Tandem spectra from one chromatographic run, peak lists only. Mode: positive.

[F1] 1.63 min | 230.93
212.92 100
200.95 57
191.94 44
194.91 40
209.95 37
216.94 35
159.07 34
107.16 33
199.43 32
181.92 29
195.62 29
173.93 29
229.15 29
101.00 28
140.92 28
192.98 28
166.61 27
158.93 26
178.92 26
198.45 26
177.63 26
205.46 26
164.93 25
196.94 24
209.90 24
212.45 24
101.95 24
170.37 24
178.94 24
221.93 24
212.96 23
214.95 23
229.08 23
168.93 23
185.02 22
191.02 22

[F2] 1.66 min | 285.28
261.92 100
262.95 84
244.94 69
251.91 63
233.90 57
187.17 45
269.92 45
203.92 36
255.92 35
242.44 35
225.91 34
272.92 32
265.09 32
206.88 31
233.97 31
238.44 31
259.90 31
270.92 31
166.95 30
145.12 30
245.92 29
259.95 29
184.45 28
272.57 28
185.91 28
244.91 28
270.41 28
246.04 27
185.15 26
227.88 26
234.00 26
261.26 26
256.42 26
263.11 26
198.94 25
230.94 25

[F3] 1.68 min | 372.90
354.89 100
318.86 49
372.89 47
336.88 39
285.83 36
355.88 34
339.89 32
307.94 31
325.86 31
371.22 28
361.14 28
304.58 27
334.92 26
339.53 26
289.89 25
216.88 25
334.83 25
150.71 24
181.10 24
263.09 24
263.40 24
308.67 24
360.90 24
246.41 23
344.89 23
198.96 22
339.00 22
341.90 22
220.79 21
281.94 21
340.41 21
370.65 21
259.87 21
323.22 21
265.09 20
320.89 20

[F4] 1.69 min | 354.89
354.89 100
334.73 74
296.87 72
338.88 70
305.15 64
297.90 63
314.38 63
341.51 62
273.70 61
276.93 61
306.88 61
330.40 61
294.91 59
252.09 58
262.37 58
304.86 58
312.88 58
328.39 58
338.20 57
161.98 55
258.85 55
292.02 53
327.39 53
339.21 53
313.89 52
290.91 51
324.89 51
336.93 51
259.89 49
314.93 49
274.39 47
300.46 47
310.90 47
347.95 47
201.13 46
212.92 46

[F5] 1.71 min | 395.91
395.90 100
350.88 77
377.90 71
354.89 63
372.90 62
336.88 60
368.86 57
269.09 54
308.90 50
356.88 49
361.87 49
274.89 48
346.88 48
290.84 47
360.36 47
362.90 47
308.41 46
359.89 46
317.09 45
348.86 45
364.86 45
342.85 44
361.38 44
302.90 43
358.86 43
380.64 43
326.84 41
288.85 40
300.90 40
315.16 40
365.36 40
318.81 39
254.41 38
359.38 38
319.86 37
379.86 37

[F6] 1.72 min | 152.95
152.95 100
134.94 86
136.93 37
107.02 33
144.00 32
116.93 30
128.02 29
134.71 26
106.99 25
100.98 24
110.01 23
121.06 23
95.08 21
101.04 21
153.22 15

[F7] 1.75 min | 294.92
250.93 100
260.91 77
234.95 60
251.91 53
261.91 53
269.93 50
226.93 48
281.06 47
231.90 46
261.42 45
232.93 43
273.40 42
276.12 42
258.91 41
188.16 40
248.11 40
198.96 39
274.91 39
133.50 38
283.41 38
255.92 37
260.42 37
295.10 37
174.95 36
234.91 35
294.99 35
162.91 34
136.08 34
221.93 33
252.98 32
257.98 32
269.03 32
181.06 30
207.13 30
167.94 30
195.91 30

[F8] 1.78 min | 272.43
234.95 100
216.94 85
214.92 69
269.92 58
250.94 51
228.94 44
257.97 41
258.77 40
232.93 36
217.40 35
231.93 33
251.91 33
185.89 33
247.42 33
240.54 32
188.04 31
230.89 30
250.70 30
202.08 29
224.91 29
230.93 29
270.00 28
270.92 28
133.28 27
194.91 27
238.42 27
258.61 27
194.94 27
218.94 27
254.41 26
176.93 26
178.01 26
193.44 26
198.93 26
227.09 26
228.61 26

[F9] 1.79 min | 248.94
200.95 100
214.92 74
230.93 73
220.94 69
232.93 65
201.95 60
246.91 58
184.44 56
208.43 55
188.29 53
214.94 53
224.93 53
191.92 51
236.95 51
190.92 50
234.95 49
231.94 48
147.01 47
166.51 47
198.94 47
212.95 47
246.94 47
187.17 46
230.96 46
235.41 46
162.93 44
198.15 44
223.93 44
235.95 44
238.91 44
183.95 43
211.07 42
211.39 42
227.95 42
197.51 42
202.90 42

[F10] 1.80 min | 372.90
354.88 100
355.89 60
336.88 58
372.90 48
311.87 40
320.90 38
318.86 32
346.88 26
349.23 26
207.13 23
272.88 23
278.85 23
180.95 22
317.22 22
347.88 21
359.88 21
333.88 21
300.70 20
354.65 20
239.10 20
296.03 19
315.03 19
316.89 19
360.88 19
315.88 19
216.97 18
291.67 18
348.87 18
254.49 18
312.43 17
299.91 17
330.94 17
348.82 17
112.52 17
228.29 17
262.90 17

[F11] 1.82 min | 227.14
184.97 100
227.14 85
200.95 53
166.96 51
201.94 43
182.94 40
174.99 38
156.97 36
193.96 33
202.95 29
186.00 28
165.94 27
140.98 27
184.04 26
213.61 26
96.40 26
209.95 26
210.95 26
118.96 25
138.06 25
143.93 25
174.43 25
198.43 25
138.96 25
205.46 25
213.92 25
185.98 24
116.35 24
193.12 24
199.14 24
198.94 23
213.43 23
107.98 22
116.95 22
161.90 22
164.92 22

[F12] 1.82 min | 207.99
184.97 100
166.96 49
156.98 46
194.91 38
170.96 35
183.95 35
178.46 34
138.98 32
115.97 31
163.54 31
139.23 30
179.47 29
175.95 29
202.97 29
125.99 28
178.92 28
186.06 28
167.01 27
157.00 27
186.63 27
173.92 26
182.98 26
184.59 26
200.95 25
123.39 24
133.98 24
186.94 24
138.97 23
174.98 23
153.57 22
163.09 22
187.45 22
207.99 22
122.98 22
161.96 22
193.45 21

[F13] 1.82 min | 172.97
133.98 100
152.95 77
156.96 76
163.97 63
156.98 56
134.94 51
131.93 45
154.96 44
106.99 39
116.94 39
134.48 39
160.07 37
115.60 36
112.46 35
136.95 34
146.95 32
120.95 31
129.07 31
145.95 31
155.00 31
125.99 30
142.98 30
153.96 30
124.97 29
158.01 28
170.96 28
130.01 26
154.02 26
138.96 25
172.95 25
125.97 24
164.96 24
109.44 22
149.02 22
137.97 21
139.95 21

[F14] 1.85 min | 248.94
173.93 100
182.94 100
230.94 76
235.48 72
215.41 68
180.92 67
192.94 67
232.42 65
200.95 64
193.08 60
166.42 59
189.92 59
149.55 58
221.59 58
247.13 57
198.50 56
201.93 54
195.46 52
194.91 51
203.46 51
237.43 50
246.90 50
248.95 50
202.92 49
109.10 48
202.94 48
205.44 48
164.92 47
228.93 46
185.94 45
217.93 45
221.96 45
212.92 44
249.13 44
125.45 43
156.07 43

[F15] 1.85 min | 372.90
354.89 100
318.86 48
338.86 43
372.89 42
356.88 40
311.41 29
355.89 29
300.92 29
271.08 28
349.13 26
344.40 26
351.04 26
214.92 25
336.88 25
338.87 25
243.96 23
332.35 23
282.94 22
354.94 22
319.86 22
170.42 21
308.93 21
326.87 21
227.18 21
356.92 21
371.14 21
316.36 20
319.88 20
325.87 20
338.91 20
162.95 19
351.40 19
371.19 19
344.55 19
250.94 18
290.88 18

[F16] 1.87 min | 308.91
290.90 100
291.89 95
294.92 80
286.93 74
115.09 65
287.94 63
243.87 62
246.43 62
308.61 62
260.92 58
267.92 58
272.43 58
275.42 58
282.91 58
233.91 56
307.12 56
212.73 55
266.02 55
271.92 54
259.41 53
269.28 53
308.91 53
244.90 51
258.93 51
269.92 49
250.76 48
222.93 47
284.09 47
247.89 46
278.93 46
300.91 46
230.92 45
128.99 44
184.90 44
276.93 44
304.94 44

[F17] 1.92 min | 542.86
464.87 100
482.87 60
332.86 48
465.88 42
108.88 40
498.48 40
350.87 38
489.75 36
429.85 36
466.86 36
447.87 35
233.93 34
464.81 34
324.35 33
454.18 33
407.54 33
420.84 32
235.52 31
438.42 31
393.82 30
456.76 30
463.49 30
499.01 30
494.07 29
507.50 29
368.89 28
103.46 27
167.09 27
282.81 27
523.78 27
100.40 27
325.84 27
369.89 27
371.83 27
448.83 27
528.76 27

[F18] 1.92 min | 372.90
354.89 100
372.89 57
318.86 27
356.88 25
355.88 21
327.62 20
352.92 20
336.88 19
230.94 19
326.39 18
254.89 17
315.89 17
342.22 17
252.91 17
318.90 17
339.53 17
281.88 16
309.90 16
323.40 16
334.09 16
336.91 16
312.39 16
337.88 16
355.37 16
295.83 16
340.38 16
251.84 15
313.91 15
325.38 15
338.87 15
339.40 15
320.86 15
319.87 14
340.35 14
367.79 14
330.89 14

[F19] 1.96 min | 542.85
428.85 100
464.87 65
465.89 61
446.87 58
498.53 56
466.88 54
280.90 47
350.88 44
484.74 42
315.85 40
504.42 40
526.52 40
349.36 38
475.08 38
516.76 38
217.11 38
349.99 38
479.80 38
529.13 38
399.35 36
451.33 36
368.88 35
437.91 35
498.49 35
358.54 34
392.83 34
451.49 34
507.49 34
359.49 33
405.52 33
423.60 33
292.90 33
370.89 33
442.48 33
447.87 32
455.80 32

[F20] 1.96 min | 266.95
246.93 100
195.41 69
212.91 64
218.43 64
236.44 62
124.13 60
227.71 59
204.40 55
190.91 54
238.42 53
187.19 52
266.94 52
195.97 50
215.95 48
200.62 47
228.43 47
267.26 46
221.92 45
239.94 44
168.10 43
198.96 43
214.40 43
240.94 43
237.04 41
166.09 40
194.91 40
260.46 40
264.94 38
109.10 38
169.89 38
237.93 37
245.90 36
120.08 35
216.97 34
228.92 34
200.92 33

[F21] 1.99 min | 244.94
239.94 100
194.91 71
184.03 64
221.93 64
202.43 62
181.46 61
199.18 60
219.95 60
195.91 59
230.93 59
202.93 56
221.52 56
225.41 55
231.92 55
238.96 55
231.95 54
233.94 54
171.44 53
176.89 53
218.65 53
197.96 52
198.92 52
241.11 51
186.90 49
157.40 45
200.64 45
214.94 45
222.42 45
134.95 44
191.92 44
213.92 41
241.94 41
212.92 40
191.64 39
207.14 37
207.99 37

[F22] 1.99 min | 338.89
290.90 100
215.89 47
271.36 45
335.39 45
261.41 43
291.40 42
260.91 40
213.89 39
323.87 39
283.89 37
301.93 37
314.94 37
242.91 36
307.39 36
320.90 36
329.89 36
234.87 35
295.00 35
328.38 35
300.92 34
221.07 33
204.90 32
270.90 32
274.89 32
293.88 32
293.40 31
336.65 31
276.91 30
283.62 30
246.87 29
257.96 29
265.16 29
298.90 29
337.21 29
320.88 29
259.09 28

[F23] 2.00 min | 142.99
133.98 100
142.98 88
102.01 66
124.97 52
134.95 50
124.99 49
128.05 49
115.97 48
97.99 46
122.54 45
127.01 41
107.96 40
134.97 38
97.96 36
121.97 36
143.04 30
136.49 29
113.96 28
106.96 17
140.97 9

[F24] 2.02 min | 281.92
269.92 100
271.92 53
251.92 43
216.89 42
260.92 33
263.08 27
139.11 25
270.95 25
250.88 24
234.90 24
206.43 22
244.93 22
271.43 22
261.41 21
228.94 21
166.61 20
215.89 20
245.42 20
270.41 20
179.77 20
196.94 20
233.90 20
247.92 20
237.43 19
205.38 19
262.41 19
162.97 19
261.91 19
244.98 18
267.68 18
268.90 18
260.95 17
264.40 17
138.57 17
202.89 17
206.90 17

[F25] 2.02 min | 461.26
415.83 100
360.87 91
405.49 91
345.37 86
354.88 84
408.82 83
320.81 80
373.02 79
278.86 77
377.20 77
390.88 77
398.33 77
442.01 77
272.04 76
307.41 76
227.15 74
330.62 71
350.94 71
357.87 71
459.18 70
332.87 69
347.06 67
397.84 67
443.84 67
207.10 64
333.37 64
355.25 64
457.86 64
236.91 63
290.90 63
366.35 63
400.79 63
410.84 63
377.38 61
416.84 61
446.85 61

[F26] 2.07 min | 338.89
300.40 100
318.93 82
336.90 72
208.18 70
317.45 67
299.91 66
276.95 62
298.89 61
312.93 61
284.89 60
304.91 59
317.94 59
208.92 58
264.88 58
338.91 58
254.91 57
270.39 57
296.92 57
232.86 54
331.11 54
337.10 54
273.89 53
308.91 53
313.19 53
306.91 52
294.87 51
258.91 48
271.38 48
277.92 48
295.92 48
311.43 48
282.89 47
254.40 46
290.89 46
306.59 46
329.89 46

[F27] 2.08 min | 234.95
234.95 100
216.94 33
198.93 22
212.47 15
214.11 14
95.38 14
208.92 14
164.95 13
190.46 13
173.93 13
209.95 12
196.91 12
231.94 12
214.95 12
229.45 12
208.89 11
212.97 11
221.43 11
192.44 11
212.13 11
213.93 11
166.94 11
169.94 11
200.94 11
215.44 11
176.94 10
192.95 10
204.95 10
223.93 10
144.98 10
146.83 10
174.97 10
180.92 10
158.93 10
175.93 10
174.93 10

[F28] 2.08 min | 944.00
943.99 100
855.09 25
726.85 24
653.79 21
732.67 21
944.15 19
844.88 18
758.03 18
842.68 17
943.76 15
696.69 14
572.75 10
940.72 10
944.26 8
856.89 6
155.02 6
336.17 2

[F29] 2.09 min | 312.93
294.92 100
276.91 69
251.91 41
312.93 38
258.90 37
269.91 35
291.40 32
291.90 30
296.92 29
286.90 28
295.92 28
227.48 22
278.91 22
300.91 21
281.12 20
228.93 20
234.91 20
184.56 20
199.18 20
217.41 19
210.17 19
221.93 19
299.88 19
103.06 19
107.09 19
250.60 19
262.93 19
225.13 18
260.91 18
217.04 18
279.06 18
313.10 17
282.42 17
299.91 17
123.71 16
240.43 16

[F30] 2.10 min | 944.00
943.99 100
735.18 47
777.03 36
860.66 35
768.90 28
526.83 27
789.21 25
846.31 25
910.78 20
744.17 19
580.22 16
922.09 15
773.07 10
773.69 9
840.21 5
198.05 5
222.60 4

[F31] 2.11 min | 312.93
294.92 100
276.91 79
312.93 50
296.92 41
281.90 33
299.90 28
295.92 27
194.90 25
291.90 24
277.91 23
205.95 21
269.90 20
300.41 20
249.87 19
297.80 19
260.93 19
269.92 19
205.10 18
233.91 18
292.40 18
290.72 18
258.90 17
268.08 17
290.89 17
250.88 17
273.92 17
283.38 16
292.91 16
177.05 16
186.60 16
270.92 16
185.90 16
247.58 16
248.90 16
278.90 16
279.95 16

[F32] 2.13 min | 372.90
354.89 100
336.88 99
318.86 39
372.90 37
346.86 34
355.89 30
331.59 25
302.38 24
329.90 24
361.66 23
345.17 23
260.92 22
317.10 22
328.69 22
297.89 22
302.72 22
331.41 22
310.36 21
265.90 21
320.88 21
330.89 21
286.86 20
299.91 20
346.40 19
156.93 18
261.91 18
356.88 18
231.89 18
316.07 18
323.03 18
302.87 17
330.92 17
350.00 17
352.96 17
199.18 17
298.86 17

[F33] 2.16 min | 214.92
182.93 100
176.93 65
103.05 63
166.48 63
171.57 63
185.00 63
209.96 63
163.45 60
212.95 60
140.98 59
191.94 59
158.98 58
181.07 57
133.97 56
202.95 55
203.95 55
175.00 54
192.44 54
165.46 53
169.44 53
174.43 53
156.98 51
176.00 51
197.18 51
212.98 51
153.96 49
196.52 49
205.46 49
140.92 48
164.96 48
194.90 48
121.46 47
134.94 47
148.95 47
167.92 47
173.93 47

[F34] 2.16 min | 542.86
498.50 100
446.86 71
428.85 66
430.86 62
465.87 51
464.87 50
410.84 49
392.84 49
480.49 49
465.09 44
114.32 42
257.15 41
429.86 40
463.54 40
466.87 40
479.78 38
463.81 36
484.13 36
314.86 35
371.38 35
240.14 34
462.72 34
482.90 34
368.89 34
464.94 34
482.97 34
502.80 34
510.78 34
355.99 32
484.80 32
502.15 32
341.23 31
448.92 31
466.79 31
468.73 30
500.99 30

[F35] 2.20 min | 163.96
133.98 100
163.96 56
125.99 37
142.99 31
110.55 30
134.98 29
156.96 29
134.33 28
154.95 27
114.99 26
124.92 25
128.61 24
97.96 24
115.96 24
163.99 23
144.00 22
125.47 22
136.95 21
153.95 20
136.13 16
121.97 15
124.97 15
144.89 14
125.49 13
144.67 13
115.14 13
160.99 13
116.94 12
143.98 11
136.07 6
143.20 6
125.33 5

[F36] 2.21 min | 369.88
354.89 100
336.88 57
318.86 49
341.24 49
348.89 47
272.90 41
296.88 41
329.88 41
327.90 40
264.13 39
282.39 39
321.45 39
261.92 38
321.38 38
182.80 37
212.96 37
348.22 37
347.88 36
308.87 36
311.43 36
314.42 35
347.68 35
328.00 34
185.91 34
200.95 34
257.43 34
364.24 34
298.58 33
350.97 33
260.92 32
299.48 32
319.85 31
338.93 31
317.92 31
212.92 30
307.91 30

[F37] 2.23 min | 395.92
368.88 100
329.89 92
356.87 82
377.90 77
330.12 74
317.18 58
267.37 57
323.85 56
332.37 54
270.92 53
347.18 53
308.91 52
282.88 51
327.52 51
358.20 50
339.54 49
360.37 49
131.10 48
330.90 48
311.92 47
331.89 47
334.92 47
336.89 47
347.92 47
193.98 46
222.90 46
320.88 46
367.40 46
288.55 45
310.17 45
336.37 45
361.38 45
372.89 45
288.90 44
299.90 44
342.89 44

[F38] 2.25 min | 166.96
125.99 100
133.98 41
144.00 38
133.49 35
144.98 35
134.95 35
128.94 34
152.95 34
119.46 33
150.91 31
110.98 30
146.03 30
115.00 26
136.98 25
142.96 23
167.07 21
153.41 19
136.48 19
143.48 17
144.11 9
162.00 8
126.05 7
135.12 6

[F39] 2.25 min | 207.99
184.97 100
174.99 66
166.96 53
156.94 45
164.95 45
193.01 45
174.47 42
138.97 40
175.04 38
175.95 37
130.01 36
175.96 35
182.45 35
185.12 35
156.97 34
134.95 34
178.46 32
170.96 32
148.99 31
183.96 31
191.45 31
143.95 30
122.97 29
162.94 29
104.96 27
139.97 27
146.96 27
157.93 26
186.96 26
100.87 25
125.99 25
155.96 25
171.03 25
161.56 25
166.99 25
146.01 24

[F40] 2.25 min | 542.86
498.49 100
429.86 74
428.86 66
464.88 65
446.86 59
468.88 36
465.88 35
361.38 32
356.10 32
481.33 32
274.47 30
317.84 30
414.81 30
483.20 30
519.00 30
483.67 29
493.81 28
447.94 27
452.04 27
472.81 26
427.24 25
449.92 25
459.82 25
368.89 24
451.04 24
492.75 24
498.99 24
381.80 24
484.24 24
493.86 24
350.88 23
410.84 23
424.83 23
468.30 23
496.79 23
505.76 23

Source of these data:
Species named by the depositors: Montastraea annularis
Acquired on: maXis
Study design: Microbial isolates associated with the coral Montastraea annularis were profiled by mass spectrometry for molecular networking. The runs include isolate extracts, a media blank and a solvent blank.
Sample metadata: method: maXis
Dataset: M annularis microbial community isolates
Keywords: proteomics
